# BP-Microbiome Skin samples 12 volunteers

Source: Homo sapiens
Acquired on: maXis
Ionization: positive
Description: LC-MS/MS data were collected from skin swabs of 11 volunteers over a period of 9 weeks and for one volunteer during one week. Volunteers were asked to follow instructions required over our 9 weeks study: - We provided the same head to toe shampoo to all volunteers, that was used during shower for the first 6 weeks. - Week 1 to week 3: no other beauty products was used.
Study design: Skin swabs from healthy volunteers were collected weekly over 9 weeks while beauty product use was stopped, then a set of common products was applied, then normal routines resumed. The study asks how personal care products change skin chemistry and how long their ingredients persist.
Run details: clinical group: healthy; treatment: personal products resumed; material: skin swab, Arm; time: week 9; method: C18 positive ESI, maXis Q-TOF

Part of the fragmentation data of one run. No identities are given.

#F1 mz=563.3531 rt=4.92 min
563.3583; 100
561.3815; 51
561.3394; 38
489.2918; 33
376.2733; 36
227.1808; 31
197.0793; 33
191.1001; 36
189.1266; 37
123.1178; 37

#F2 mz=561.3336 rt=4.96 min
561.3376; 100
517.3196; 80
349.0104; 76
206.1682; 93
193.0923; 87
173.1027; 77
165.0922; 80
136.1140; 88
125.0978; 85
82.9466; 87

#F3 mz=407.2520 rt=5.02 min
407.2538; 100
391.2191; 13
390.2407; 18
372.2625; 13
291.2092; 12
136.1116; 14
129.0552; 13
121.0402; 26
101.0623; 14
99.0440; 12

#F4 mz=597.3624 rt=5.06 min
597.3612; 100
595.3606; 64
435.3512; 50
353.2048; 48
233.1950; 48
218.0990; 47
193.1626; 52
183.1063; 58
143.1108; 48
140.0665; 65

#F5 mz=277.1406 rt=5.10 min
277.1405; 100
275.1991; 38
261.1370; 43
235.1756; 61
196.1764; 46
193.1201; 40
191.0839; 44
159.1192; 46
83.0825; 40
81.0654; 41

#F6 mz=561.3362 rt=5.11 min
561.3441; 100
543.3068; 92
527.3104; 57
487.2850; 47
447.2613; 50
443.2469; 60
353.2310; 55
295.1982; 60
269.1711; 48
171.1207; 51

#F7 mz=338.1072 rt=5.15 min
338.1079; 73
336.2317; 100
305.2013; 52
270.8665; 56
201.0455; 53
155.0134; 55
137.1341; 47
124.1126; 54
101.0663; 52
95.0879; 56

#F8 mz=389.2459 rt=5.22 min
389.2456; 100
371.8102; 53
371.2202; 56
363.1635; 56
353.2012; 57
256.1687; 61
149.0248; 63
121.0364; 69
116.0706; 56
94.0498; 62

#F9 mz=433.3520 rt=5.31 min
417.2731; 66
379.3215; 100
361.3087; 67
298.1359; 57
297.1790; 50
231.1746; 49
169.1242; 57
147.8873; 57
127.0778; 51
113.1000; 48

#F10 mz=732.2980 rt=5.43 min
353.1075; 20
311.2167; 18
268.2682; 23
206.9796; 19
197.1297; 18
193.0481; 20
177.0575; 100
176.9688; 22
151.0760; 18
137.0572; 20

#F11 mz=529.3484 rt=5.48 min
529.3492; 100
518.9937; 58
498.4324; 53
456.1842; 62
293.2134; 57
277.0984; 51
258.1513; 60
181.1156; 59
159.1040; 67
123.0451; 51

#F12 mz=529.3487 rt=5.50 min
527.3300; 100
527.1550; 79
515.2599; 91
433.2756; 66
413.2759; 80
315.2312; 83
295.1640; 72
183.1036; 80
151.1128; 74
127.1092; 71

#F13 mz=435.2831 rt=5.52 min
435.2806; 100
433.2754; 25
417.2786; 36
360.8484; 25
328.2742; 27
251.1786; 31
202.1292; 25
121.0706; 27
114.1000; 29
93.0691; 28

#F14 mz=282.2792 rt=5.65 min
267.1950; 79
263.1954; 72
246.2286; 76
223.1779; 100
219.1454; 87
207.1371; 87
193.1201; 94
163.1440; 88
125.1401; 79
91.0511; 76

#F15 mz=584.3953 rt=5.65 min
582.7922; 39
554.0211; 39
398.0909; 36
315.2171; 36
284.1913; 100
253.1739; 34
165.1318; 34
143.0823; 40
139.0731; 34
99.0460; 36

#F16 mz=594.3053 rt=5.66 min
533.3670; 41
523.2872; 47
382.1580; 45
335.1608; 48
329.1358; 43
311.1287; 100
275.1331; 39
261.1626; 47
215.1323; 40
191.1114; 49

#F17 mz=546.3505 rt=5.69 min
544.2573; 66
485.3519; 63
330.2116; 83
329.1973; 63
219.0514; 62
170.0951; 73
161.1418; 100
154.0917; 83
125.0957; 84
121.0992; 63

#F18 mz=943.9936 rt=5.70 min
943.9922; 100
849.5711; 30
785.2454; 41
698.3607; 30
545.2869; 32
377.2538; 35
374.3186; 30
263.0905; 32
184.0760; 31
177.0879; 33

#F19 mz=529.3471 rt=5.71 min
529.3531; 82
527.3402; 92
527.3264; 92
513.2988; 76
511.3190; 75
413.2587; 73
389.2400; 87
329.2548; 82
235.0261; 100
113.0704; 100

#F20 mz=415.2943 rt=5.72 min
391.1484; 18
361.2728; 20
356.2618; 29
355.2777; 43
355.2551; 100
205.1220; 16
200.1501; 18
195.1725; 16
161.1290; 19
107.0870; 23

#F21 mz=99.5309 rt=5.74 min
97.0305; 100
92.8870; 11
88.0209; 66
84.9630; 28

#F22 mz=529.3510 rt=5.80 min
529.3445; 100
527.2235; 35
381.1987; 41
337.2347; 44
253.2181; 37
221.1166; 39
209.1159; 34
183.1090; 36
157.1019; 50
151.1128; 34

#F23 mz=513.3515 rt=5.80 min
513.3514; 100
337.2384; 42
282.1447; 39
259.1714; 40
227.1631; 45
184.0463; 43
168.1174; 58
149.1301; 42
149.0930; 42
121.0620; 39

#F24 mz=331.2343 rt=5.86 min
331.2322; 23
322.1476; 13
272.2021; 22
271.2019; 100
227.1780; 17
188.1684; 17
169.1241; 15
167.0699; 14
149.0593; 66
99.0816; 18

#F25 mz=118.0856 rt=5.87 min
118.3303; 5
118.2567; 16
118.2222; 5
118.0863; 100
116.9675; 20

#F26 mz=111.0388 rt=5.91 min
111.0418; 75
104.0376; 100
97.0284; 95
93.0442; 74
88.0245; 68
87.0221; 24
87.0054; 88
79.0165; 96

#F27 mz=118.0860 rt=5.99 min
118.0855; 100
100.0257; 12

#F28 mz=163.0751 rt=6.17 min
163.0728; 82
160.3325; 35
138.3144; 4
105.5128; 10
105.0323; 100

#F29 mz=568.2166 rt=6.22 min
561.3674; 33
422.3300; 27
341.1003; 52
325.1909; 28
199.0910; 29
194.1239; 36
193.1264; 53
151.0833; 27
149.0590; 100
105.0355; 27

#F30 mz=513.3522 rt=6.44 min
513.3514; 100
511.3399; 37
473.1143; 36
455.3085; 41
431.3495; 66
429.3149; 41
397.2715; 36
324.2133; 42
143.0752; 35
109.1022; 38

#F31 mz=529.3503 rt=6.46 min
529.3472; 100
485.2072; 38
462.2209; 32
451.3614; 45
211.1677; 34
192.1544; 34
151.1152; 41
136.0792; 33
133.0847; 34
95.0860; 39

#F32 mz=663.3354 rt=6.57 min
663.3361; 100
443.9458; 38
359.2039; 36
211.1329; 36
189.1103; 36
185.1374; 39
182.1257; 41
179.1094; 38
167.1069; 38
89.0582; 42

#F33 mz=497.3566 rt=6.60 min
497.3619; 100
384.2124; 33
256.8307; 36
235.2028; 40
216.9291; 30
210.8759; 29
177.1116; 38
168.1379; 42
133.1064; 40
121.0947; 29

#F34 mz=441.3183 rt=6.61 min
441.3231; 100
439.3140; 31
381.2762; 35
367.8304; 24
341.2146; 26
316.1459; 24
209.1015; 25
161.1492; 38
140.0690; 23
123.0760; 24

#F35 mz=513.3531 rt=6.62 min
513.3557; 100
506.8785; 22
505.8541; 20
498.2862; 20
397.2673; 23
304.6933; 23
290.1580; 20
280.9638; 21
246.1443; 24
177.1143; 22

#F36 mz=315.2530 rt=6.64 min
297.2434; 75
281.2472; 56
279.2291; 100
268.2619; 58
251.2481; 54
223.2047; 65
189.1187; 55
149.1337; 65
149.0566; 68
109.1013; 51

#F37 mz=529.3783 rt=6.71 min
521.3766; 45
439.2504; 41
406.2432; 44
395.4811; 49
313.7609; 46
274.1874; 51
254.1489; 44
211.0261; 43
163.0888; 43
133.0866; 100

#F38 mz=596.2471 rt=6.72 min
594.4732; 31
586.9216; 35
556.1237; 28
341.0969; 64
305.0334; 29
193.0870; 36
163.0757; 100
149.0591; 59
133.0880; 29
105.0332; 72

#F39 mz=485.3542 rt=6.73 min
476.8397; 100
392.7527; 83
384.7396; 48
384.2302; 37
243.1495; 49
199.1283; 52
177.1104; 61
133.0858; 57
117.0889; 40
89.0592; 46

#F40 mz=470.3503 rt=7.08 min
462.8311; 42
462.3411; 65
461.8352; 47
362.2238; 100
297.2340; 33
283.1728; 35
245.0291; 32
177.1113; 46
133.0864; 73
89.0597; 84

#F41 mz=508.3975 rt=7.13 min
455.3466; 47
327.1974; 43
247.2083; 56
209.1534; 52
161.1264; 70
143.1085; 100
133.1017; 58
133.0844; 52
127.0777; 45
123.1222; 41

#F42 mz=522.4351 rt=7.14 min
520.3652; 23
509.4034; 24
505.4001; 27
433.3540; 19
289.2341; 25
280.1612; 21
233.1821; 21
145.1207; 100
143.1066; 22
133.0894; 23

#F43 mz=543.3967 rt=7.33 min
535.3986; 74
534.8881; 100
297.7275; 62
267.2112; 69
232.1351; 71
208.1683; 67
177.1134; 85
140.0947; 77
102.0705; 74
99.0776; 65

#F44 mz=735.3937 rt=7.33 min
735.3949; 100
731.4299; 12
634.4549; 12
616.4514; 15
615.4305; 24
493.3109; 10
377.2615; 13
183.0632; 12
177.1196; 11
173.1341; 12

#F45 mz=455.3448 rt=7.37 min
449.3090; 52
447.3334; 60
446.8289; 100
349.2249; 99
348.7207; 62
340.7045; 58
281.2267; 43
199.1246; 34
133.0841; 62
127.0754; 38

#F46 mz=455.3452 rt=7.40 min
449.3062; 48
447.3249; 100
446.8287; 63
340.2114; 81
265.1643; 50
221.1371; 50
199.1231; 57
177.1128; 44
133.0849; 85
89.0617; 68

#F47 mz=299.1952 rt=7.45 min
299.1956; 100
283.0933; 15
282.2778; 28
281.2367; 12
271.2239; 11
238.2244; 11
219.2098; 19
211.2020; 14
154.1308; 21
99.0814; 12

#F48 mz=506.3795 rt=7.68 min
506.3860; 53
498.3601; 92
384.2392; 100
377.2113; 47
373.3411; 43
367.1444; 50
177.1134; 72
166.0873; 44
133.0832; 83
81.0690; 42

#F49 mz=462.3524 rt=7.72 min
454.8524; 55
453.8394; 100
351.1993; 65
340.2110; 66
217.1108; 53
188.1028; 100
177.1098; 85
177.0800; 58
134.0876; 54
89.0602; 51

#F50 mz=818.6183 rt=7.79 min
818.6160; 100
801.6099; 12
736.4809; 9
343.3232; 13
286.2933; 10
177.1124; 22
165.1227; 8
133.0853; 20
117.0879; 13
89.0575; 20

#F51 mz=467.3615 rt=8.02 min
467.3617; 39
465.3451; 17
450.3894; 18
449.4420; 13
449.3880; 40
408.3344; 36
407.3290; 100
230.0337; 14
184.8929; 28
133.0846; 17

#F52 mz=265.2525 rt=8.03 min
265.2486; 100
249.1038; 38
247.2450; 36
215.9730; 47
167.1395; 34
165.1613; 40
164.1486; 43
160.0082; 40
137.1388; 42
80.9438; 42

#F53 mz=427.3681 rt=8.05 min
385.3604; 47
367.3363; 52
219.2220; 43
217.1998; 92
153.1026; 100
137.1318; 48
110.0974; 66
109.0987; 60
93.0730; 65
83.0897; 47

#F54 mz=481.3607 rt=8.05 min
481.3641; 100
435.3626; 17
240.1956; 12
239.1496; 20
233.1496; 12
221.0625; 17
191.1801; 13
171.1051; 16
149.1326; 12
139.1505; 15

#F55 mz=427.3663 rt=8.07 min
427.3611; 100
425.2829; 51
409.3257; 37
229.1956; 40
206.1936; 43
163.1462; 36
161.1369; 46
123.1151; 40
107.0848; 39
95.0858; 36

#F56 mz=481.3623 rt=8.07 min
481.3692; 100
479.4150; 23
463.4023; 29
463.3619; 26
435.3679; 24
423.3124; 21
315.2271; 21
185.2102; 21
113.1315; 20
89.0561; 21

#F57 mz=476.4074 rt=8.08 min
442.3674; 53
441.3773; 73
227.1777; 40
203.1789; 71
173.1323; 46
167.1083; 41
149.1310; 58
109.0999; 90
100.0733; 51
95.0858; 100

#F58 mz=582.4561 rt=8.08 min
582.4521; 100
580.4229; 43
523.4772; 26
394.4100; 27
376.7785; 27
350.1994; 28
307.2347; 28
267.2368; 25
188.1627; 26
143.1035; 31

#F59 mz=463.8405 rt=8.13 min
463.8365; 35
449.3773; 36
270.2289; 34
257.1432; 38
239.1533; 39
227.8799; 36
185.1321; 41
173.1508; 55
115.1104; 100
82.9865; 46

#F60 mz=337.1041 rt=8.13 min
337.1022; 100
335.2664; 33
319.2855; 53
298.0090; 5
191.1169; 57
149.1326; 48
132.9872; 38
